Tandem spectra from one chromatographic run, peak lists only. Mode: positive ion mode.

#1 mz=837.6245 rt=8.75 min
strong (>30%): 184.072
medium (5-30%): 834.594 185.076 833.596 835.664 837.622 80.948 199.082 124.998 635.380 180.953 195.002 146.983 504.351 478.325 321.003 505.341
weak (<5%): 777.523 834.510 119.084 340.898 86.096

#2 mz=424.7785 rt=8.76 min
strong (>30%): 367.193 343.195 86.096 163.018 339.220 422.758
medium (5-30%): 313.206 419.257 368.201 313.990 208.135 193.132 285.204 399.768 361.204 360.194 98.983 125.001 424.775 77.039 423.262 185.007

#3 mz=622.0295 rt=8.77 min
strong (>30%): 622.029
medium (5-30%): 540.003 477.985 184.075 269.941
weak (<5%): 246.913 316.949 455.980 329.957 559.012 319.221 195.080 619.888 169.960 395.957 492.973 393.979 272.944 115.080 289.915 331.957 347.922

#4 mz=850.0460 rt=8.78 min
strong (>30%): 808.002 184.072
medium (5-30%): 782.572 319.931 645.490 695.996 275.986 104.111 630.849 675.979 846.622 850.047 248.915 307.193 123.039 673.502 86.096 431.949 496.337 505.475 154.999 165.943

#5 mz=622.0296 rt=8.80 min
strong (>30%): 622.030
medium (5-30%): 455.996 540.007 184.073 558.019 477.990 393.973 475.991 249.929 274.928 247.931 269.933
weak (<5%): 413.981 620.496 438.217 246.986 605.371 517.313 598.985 165.087 229.925 330.942

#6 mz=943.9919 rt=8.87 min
strong (>30%): 943.988
medium (5-30%): 146.982 829.570 782.572 130.105 184.075 543.718 811.540 427.763 437.424 239.231 520.457 666.542 522.280 717.901 163.012 226.147 253.146 784.024 550.160 645.475 810.596

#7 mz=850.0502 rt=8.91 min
strong (>30%): 807.997 184.073
medium (5-30%): 850.046 543.970 809.000 778.534 209.087 147.052 227.930 565.963 411.949 589.521 807.657 811.072 412.918 846.536 283.999 394.920 266.953 733.495 789.031 543.932

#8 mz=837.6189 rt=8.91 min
strong (>30%): 184.073
medium (5-30%): 837.617 146.979 185.077 834.607 125.000 833.595 835.603 650.580 86.099 783.560 504.354
weak (<5%): 577.517 774.540 186.073 834.498 599.514 836.033 355.883 176.050 164.994 833.540

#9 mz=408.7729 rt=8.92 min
strong (>30%): 184.074 339.177
medium (5-30%): 263.257 262.265 143.055 362.220 299.881 185.079 403.750 399.759 247.172 398.335 296.210 162.949 100.051 332.869 139.148 160.919 328.735 263.057 406.823 231.025

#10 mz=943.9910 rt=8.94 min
strong (>30%): 943.998 146.981 828.550
medium (5-30%): 832.591 86.097 80.949 464.849 395.765 763.145 208.002 421.770 319.938 840.430 599.499 626.515 829.618 450.258 909.113 863.523 716.079 828.603 896.478

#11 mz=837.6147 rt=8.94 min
strong (>30%): 184.073
medium (5-30%): 833.588 837.623 124.997 146.982 834.588 185.075
weak (<5%): 650.522 86.096 782.568 835.659 835.598 599.495 306.082 575.512 834.481 92.060 506.365 723.506 774.520 833.646 600.502

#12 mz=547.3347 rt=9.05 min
strong (>30%): 487.299 375.173 263.046 319.111 488.300 431.235 509.278
medium (5-30%): 376.174 432.235 320.113 264.047 489.303 510.279
weak (<5%): 183.080 393.183 506.366

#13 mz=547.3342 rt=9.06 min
strong (>30%): 375.172 487.297 263.047 319.109 431.235
medium (5-30%): 488.300 376.176 509.277 264.048 320.115 489.298 432.241
weak (<5%): 510.278 505.299 377.176

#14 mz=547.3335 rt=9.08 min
strong (>30%): 487.299 375.172 263.045 319.109 431.236 488.302
medium (5-30%): 509.280 376.176 432.234 320.111 264.050
weak (<5%): 489.310 510.290 487.196 183.079 147.118

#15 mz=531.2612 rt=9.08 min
strong (>30%): 531.259
medium (5-30%): 487.303 263.048 375.171 319.107 431.234 373.880 387.248 528.836
weak (<5%): 264.052 369.213 376.190 422.762 215.137 432.234 262.906 428.929 389.255 436.365 140.993 401.100 310.238

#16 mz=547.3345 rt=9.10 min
strong (>30%): 375.171 487.297 263.046 319.109
medium (5-30%): 431.236 488.299 376.176 509.276 320.114 264.050 510.284 432.246
weak (<5%): 489.294 393.182 377.182 321.113 433.246

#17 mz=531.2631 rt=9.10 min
strong (>30%): 531.262
medium (5-30%): 431.236 375.165 487.301 376.184 263.046 319.107 377.185 175.032 515.228 429.395
weak (<5%): 112.049 391.750 498.223 261.194 397.055 481.249 457.311 417.328 484.957 393.250 502.224

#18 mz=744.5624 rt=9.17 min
strong (>30%): 184.072
medium (5-30%): 744.569 185.076 125.000
weak (<5%): 487.286 375.225 509.278

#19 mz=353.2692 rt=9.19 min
strong (>30%): 353.267
medium (5-30%): 184.072 331.309 97.099 264.274 230.139 351.185
weak (<5%): 93.035 265.118 348.060 314.296 236.234 296.963 181.044 313.286 80.949 99.116 125.000 351.215 77.005 309.128 343.786

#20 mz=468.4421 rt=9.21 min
strong (>30%): 468.446
medium (5-30%): 403.354 353.269 331.209 140.069 186.947 188.947 368.345 311.293 431.352 227.049 227.063 373.161 85.068 155.051 312.306 425.778 94.076 429.178 375.100 115.074 303.049

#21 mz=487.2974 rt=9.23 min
strong (>30%): 487.301 375.171 263.046 431.235 485.119 319.107 376.170 432.240
medium (5-30%): 353.262 264.052 320.118 307.253 425.159 321.113 409.790 433.233 485.321 186.943 485.054 244.078 373.280 171.086

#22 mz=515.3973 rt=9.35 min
strong (>30%): 350.258 350.761
medium (5-30%): 331.216 295.194 515.397 231.142 351.263 131.003 313.201 240.149 387.245
weak (<5%): 314.209 359.260 388.248 109.101 351.758 352.255 223.049 313.274 85.100 405.242 296.197

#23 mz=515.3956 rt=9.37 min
strong (>30%): 350.259 350.760
medium (5-30%): 351.261 331.216 231.142 131.000 223.048 515.395 313.206 387.245 295.195
weak (<5%): 112.028 240.150 359.264 351.760 332.213 370.774 389.248 349.226 369.230 405.250

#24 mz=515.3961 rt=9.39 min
strong (>30%): 350.258 350.760
medium (5-30%): 223.047 331.216 231.142 313.205 351.259 295.192 131.003 387.241 515.396 149.013
weak (<5%): 388.244 314.280 212.137 405.248 132.005 351.767 109.100 296.202 513.350 359.265

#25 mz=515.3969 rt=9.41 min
strong (>30%): 350.259 350.757
medium (5-30%): 515.391 331.217 231.144 295.197 313.204 223.051 351.261 405.247 387.239 352.254
weak (<5%): 149.015 123.117 131.001 513.357 194.124 351.760 359.262 240.150 85.101 121.033

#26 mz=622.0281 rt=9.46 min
strong (>30%): 622.028
medium (5-30%): 540.010 393.975 558.019 243.940 184.076 457.983 290.927
weak (<5%): 225.934 186.959 287.941 550.359 97.101 445.748 227.927 188.963 367.201 541.003 177.111 208.959 226.913 372.040

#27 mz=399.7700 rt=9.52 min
strong (>30%): 339.217 357.230 340.221 180.957 335.184
medium (5-30%): 155.010 184.075 264.273 236.131 377.763 360.189 128.974 223.143 293.859 313.195 96.920 262.249 373.097 399.768 245.942 86.095 90.974

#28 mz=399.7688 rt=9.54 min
strong (>30%): 339.223 357.231 321.208
medium (5-30%): 86.095 172.984 317.175 331.208 125.000 264.261 258.186 164.042 305.239 384.323 121.030 241.922 319.192 390.270 381.236 377.208 390.758 79.019 179.000

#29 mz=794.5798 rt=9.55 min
strong (>30%): 184.074
medium (5-30%): 185.077
weak (<5%): 651.537 791.572 146.980 760.591 86.097 184.046 792.591 782.567 186.082 124.999 519.256 682.980 121.026 790.554 645.488

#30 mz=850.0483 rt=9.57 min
strong (>30%): 808.004 184.073 850.049 675.976
medium (5-30%): 146.981 783.564 563.966 808.995 782.567 810.013 431.946 516.157 498.080 222.884 650.574 526.332 794.617 166.061 339.945 429.881 164.959 391.769

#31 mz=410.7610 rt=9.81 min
strong (>30%): 343.191 361.208
medium (5-30%): 344.191 341.165 357.199 172.061 410.763 321.206 399.849 113.138 339.227 136.998 409.255 163.016 399.342 298.071 172.993 191.043 357.330 345.190 183.031 209.093

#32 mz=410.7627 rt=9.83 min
strong (>30%): 343.193 361.202 184.079
medium (5-30%): 344.198 163.016 124.997 339.215 357.190 409.198 191.033 347.191 150.064 202.031 263.103 401.262 403.218 140.974 83.088 154.979 331.214 169.039 188.995

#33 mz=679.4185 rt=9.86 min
strong (>30%): 679.418
medium (5-30%): 677.409
weak (<5%): 323.188 184.072 337.195 245.087 203.146 219.176 300.117 259.174 620.517 640.860 196.039 249.116 391.325 403.233 651.798 410.745 335.150 676.919 163.074 358.051

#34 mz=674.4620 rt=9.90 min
strong (>30%): 184.073 163.112 219.165 267.125 443.751 250.975 424.806
medium (5-30%): 323.186 486.249 639.437 601.370 204.985 471.386 500.712 365.196 180.866 343.196 663.374 222.185 434.202 652.245 473.281

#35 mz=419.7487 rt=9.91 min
strong (>30%): 184.069 362.169 86.093 361.168 163.014 367.198
medium (5-30%): 141.022 303.138 223.025 291.265 206.025 171.997 215.037 336.214 371.684 199.029 268.076 137.134 290.132 292.128 236.028 399.792

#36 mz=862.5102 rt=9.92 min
strong (>30%): 184.073 146.982 745.477 621.495 526.330
medium (5-30%): 804.556 104.109 858.500 653.552 603.535 599.514 600.489 125.005 81.072 175.145 184.968 404.893 184.042 278.011 313.275 679.514 782.574

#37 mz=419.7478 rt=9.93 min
strong (>30%): 184.073 363.161 358.175 361.171 163.014 152.988 153.024 229.031 142.981 235.037 265.069
medium (5-30%): 170.995 191.015 419.746 225.064 228.036 189.022 98.984 321.276 251.031 379.216 249.039

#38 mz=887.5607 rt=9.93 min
strong (>30%): 627.535 184.072 628.535 341.310
medium (5-30%): 625.520 884.484 146.981 284.004 504.342 185.134 126.028 133.100 184.988 86.104 189.162 303.032 707.545 140.067 526.340 859.169 802.084 885.526

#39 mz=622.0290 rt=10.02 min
strong (>30%): 622.028
medium (5-30%): 477.985 329.954 290.927 331.953 311.947 272.943 540.011 243.940 265.941 537.427 287.945 247.930 558.027
weak (<5%): 229.958 245.932 186.967 228.920 270.010 393.175 128.957 274.931

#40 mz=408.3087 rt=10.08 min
strong (>30%): 250.178 81.018 236.163 221.179
medium (5-30%): 362.303 94.025 406.296 266.172 178.121 237.169 206.143 136.074 222.181 251.180 250.136 166.088 208.180 267.178 406.337 408.304 164.105 184.066

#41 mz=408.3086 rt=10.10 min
strong (>30%): 250.180 81.018 236.164
medium (5-30%): 266.173 221.175 184.073 262.252 406.296 251.183 222.181 137.077 362.308 206.154 249.172 150.091 192.134 267.185 178.123 343.193 363.306 108.041 94.027

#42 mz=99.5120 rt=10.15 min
strong (>30%): 97.009 88.004 78.998
medium (5-30%): 89.001

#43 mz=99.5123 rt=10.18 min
strong (>30%): 88.005 97.010
medium (5-30%): 89.004

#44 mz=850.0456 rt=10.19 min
strong (>30%): 184.072 808.000
medium (5-30%): 809.009 850.045 146.980 125.004 577.510 236.956 675.977 182.975 804.401 245.936 478.325 504.331 599.491 313.284 583.961 359.242 838.101 431.900 832.614 655.970

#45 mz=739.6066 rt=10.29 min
strong (>30%): 381.298 184.073
medium (5-30%): 382.302
weak (<5%): 736.570 599.905 185.078 697.479 383.322 598.907

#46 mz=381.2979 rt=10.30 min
strong (>30%): 381.299 357.192 339.183
medium (5-30%): 341.183 358.198 379.296 189.004 170.993 199.030 203.022 157.015 198.996 174.993 167.034
weak (<5%): 154.999 126.989 168.979 297.143 342.186 359.202 185.012 123.116

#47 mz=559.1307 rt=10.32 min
strong (>30%): 559.131
medium (5-30%): 373.100 478.324 361.166 184.074 358.175 355.059 419.751 225.066
weak (<5%): 286.013 557.377 246.862 299.067 356.069 418.753 352.181 227.043 266.992 283.017 185.008 287.023 215.028

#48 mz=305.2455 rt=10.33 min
strong (>30%): 305.248
medium (5-30%): 220.109 113.057 83.087 263.999
weak (<5%): 219.884 223.209 249.219 303.215 243.230 174.107

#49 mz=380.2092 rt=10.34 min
strong (>30%): 357.192 339.180 359.197 189.005 190.999
medium (5-30%): 358.195 185.014 337.173 203.019 341.181 167.035 140.984 174.991 199.027 282.105 198.999 205.011 184.991 143.000 158.975 184.072 201.018

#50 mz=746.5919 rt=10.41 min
strong (>30%): 184.074 387.277
medium (5-30%): 744.593 387.778 388.275 566.429 341.304 566.932 567.428 185.076 124.998 383.306 359.311 381.298 433.246 388.778
weak (<5%): 384.312 382.303 267.270 435.242 389.272 208.994

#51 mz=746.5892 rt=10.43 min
strong (>30%): 184.073 387.275
medium (5-30%): 388.274 566.428 387.777 744.589 433.248 383.306 382.302 341.306 566.929 567.430 124.999 185.075 567.932 389.275 388.776
weak (<5%): 381.298 267.271 489.268 415.244 507.286

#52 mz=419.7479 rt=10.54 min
strong (>30%): 361.167 184.073 124.998 363.152 189.016 179.017 86.094 211.030 362.170 223.023 196.991
medium (5-30%): 163.013 358.164 417.793 142.994 141.001 231.032 247.097 172.000 169.017 203.019 185.011

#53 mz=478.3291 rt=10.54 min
strong (>30%): 478.331 475.382
medium (5-30%): 292.134 366.765 407.376 476.375 251.126 121.953 384.170 415.966 251.086 273.176 317.123 283.268 441.293 377.307 437.192
weak (<5%): 457.364

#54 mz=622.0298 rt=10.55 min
strong (>30%): 622.028
medium (5-30%): 540.003 558.011 108.087 166.127 247.934 265.943 175.133 351.955 267.128 289.001 95.081 245.933 313.946 373.963 484.702 179.070 182.969 206.974 253.221
weak (<5%): 434.009 577.167

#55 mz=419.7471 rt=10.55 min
strong (>30%): 184.072 86.095 363.168 361.164 163.015 211.034
medium (5-30%): 358.168 166.023 179.037 83.085 140.992 213.020 132.997 204.056 181.008 223.027 270.052 241.039 359.153 205.044 124.999 417.368

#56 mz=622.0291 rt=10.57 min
strong (>30%): 622.032
medium (5-30%): 477.992 267.942 455.992 540.015 248.918 290.924 228.912 541.001
weak (<5%): 246.919 291.951 391.977 233.976 550.450 339.218 618.477 204.971 184.074 186.146 243.942 169.907 541.039

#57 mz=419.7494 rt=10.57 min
strong (>30%): 184.074 361.164 163.017 86.096 363.158 241.042 215.020 174.987 181.026 185.010 189.014 207.064 224.029
medium (5-30%): 201.024 263.060 417.287 170.996 292.133 343.193 168.982 221.011 277.070

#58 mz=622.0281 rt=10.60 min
strong (>30%): 622.030
medium (5-30%): 274.931 119.085 540.012 95.084 246.922 393.981 475.991 248.915 171.951 558.013 288.929 413.980 329.951 83.087 263.907 351.949 250.918 269.945 206.968 455.996 618.553

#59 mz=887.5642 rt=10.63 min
strong (>30%): 627.538 184.074 628.536 629.552
medium (5-30%): 341.303 305.985 478.333 86.099 625.523 884.494 630.547 109.098 268.004 201.161 626.523 884.424 339.290 117.073 395.316 463.375 332.017 245.224

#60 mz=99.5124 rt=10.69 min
strong (>30%): 97.010
medium (5-30%): 78.998 88.000 78.937 98.008
weak (<5%): 91.905

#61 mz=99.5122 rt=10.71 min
strong (>30%): 97.011 88.003 98.005 78.998
medium (5-30%): 93.003 84.002

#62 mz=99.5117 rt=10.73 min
strong (>30%): 98.008 97.012 79.001 88.003

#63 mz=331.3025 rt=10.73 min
strong (>30%): 331.306 329.157 117.073
medium (5-30%): 239.245 306.998 129.074 313.290 131.095 111.119 205.017 201.019 212.868 193.011 246.883 262.213 99.110 116.997 207.130 178.896 329.106 262.838 115.059

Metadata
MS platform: maXis 4G
Run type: blank
Project: Nobel twin study blood plasma
Tags: blood, serum, twins, NAFLD, Cirrhosis
